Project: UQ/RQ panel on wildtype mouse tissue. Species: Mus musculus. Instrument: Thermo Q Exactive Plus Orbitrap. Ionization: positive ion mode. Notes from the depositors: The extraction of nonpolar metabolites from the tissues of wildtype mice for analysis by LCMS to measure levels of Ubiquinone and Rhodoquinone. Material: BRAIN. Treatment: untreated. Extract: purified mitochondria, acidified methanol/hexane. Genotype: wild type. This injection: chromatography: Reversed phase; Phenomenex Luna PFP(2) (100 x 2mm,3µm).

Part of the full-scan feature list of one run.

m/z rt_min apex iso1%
737.785 0.52 4.5e4 -
823.143 0.52 4.1e4 41
969.702 0.52 2.6e4 -
996.653 0.52 2.4e4 -
794.209 0.52 3.5e4 -
761.253 0.52 5.7e4 -
774.609 0.52 5.1e4 -
753.571 0.52 3.9e4 -
829.171 0.52 2.4e4 -
775.230 0.53 9.3e4 41
827.181 0.53 3.2e4 -
885.552 0.53 5.5e4 -
841.566 0.53 2.5e4 -
860.512 0.53 4.1e4 -
903.592 0.53 3.1e4 -
858.514 0.53 2.9e4 -
753.579 0.53 4.7e4 -
926.537 0.53 2.5e4 80
877.550 0.54 3.2e4 -
886.560 0.54 2.7e4 -
834.264 0.54 2.5e4 -
834.256 0.58 3.2e4 -
721.598 0.59 2.4e4 -
852.514 0.60 2.7e4 -
926.522 0.60 3.2e4 -
784.505 0.60 2.8e4 -
862.518 0.61 2.6e4 -
908.492 0.61 2.3e4 -
858.520 0.61 4.5e4 -
882.496 0.61 3.5e4 -
931.519 0.61 3.0e4 -
965.481 0.61 2.4e4 -
737.578 0.61 2.3e4 -
860.520 0.62 4.6e4 -
757.558 0.62 3.0e4 -
868.459 0.62 2.9e4 -
867.456 0.62 2.4e4 -
884.532 0.63 4.9e4 -
884.549 0.63 4.0e4 -
903.595 0.63 3.3e4 -
832.594 0.63 2.6e4 -
620.440 0.63 2.4e4 47
839.542 0.63 5.0e4 -
877.531 0.63 3.7e4 -
748.520 0.63 3.3e4 -
804.565 0.63 2.6e4 -
867.467 0.63 2.4e4 -
862.500 0.63 2.3e4 -
831.509 0.63 3.5e4 -
855.568 0.64 3.3e4 -
828.541 0.64 2.9e4 -
944.481 0.64 2.6e4 -
726.544 0.64 7.9e4 46
864.559 0.64 2.3e4 -
738.540 0.64 2.3e4 -
856.584 0.64 2.9e4 -
636.360 0.64 2.8e4 38
724.528 0.64 2.7e4 -
965.483 0.64 2.5e4 77
942.482 0.65 4.0e4 -
881.574 0.65 3.8e4 -
792.857 0.65 4.9e4 -
868.466 0.65 3.0e4 -
708.497 0.65 2.7e4 -
751.546 0.65 7.2e4 -
876.535 0.65 7.1e4 53
908.606 0.65 3.8e4 -
620.363 0.65 2.5e4 -
867.453 0.65 2.3e4 -
943.487 0.65 3.8e4 -
625.316 0.65 2.7e4 27
848.459 0.65 2.7e4 -
796.566 0.66 7.0e4 -
742.543 0.66 3.3e4 52
840.555 0.66 7.0e4 -
892.467 0.66 4.8e4 -
764.523 0.66 4.4e4 -
847.466 0.66 3.1e4 -
692.525 0.66 3.0e4 35
828.553 0.66 2.4e4 -
862.497 0.66 2.4e4 -
774.593 0.66 4.7e4 -
749.516 0.66 4.7e4 -
792.799 0.66 4.5e4 -
866.455 0.66 3.9e4 -
901.558 0.67 2.7e4 -
830.501 0.67 5.8e4 -
772.597 0.67 2.5e4 -
765.514 0.67 2.3e4 -
634.442 0.67 2.2e4 -
942.477 0.67 4.2e4 -
841.560 0.67 3.8e4 -
616.463 0.67 3.5e4 32
775.553 0.67 3.2e4 -
944.490 0.67 2.8e4 -
893.476 0.68 3.2e4 -
621.300 0.68 2.6e4 -
832.580 0.68 2.6e4 -
620.448 0.68 2.7e4 28
881.598 0.68 3.5e4 -
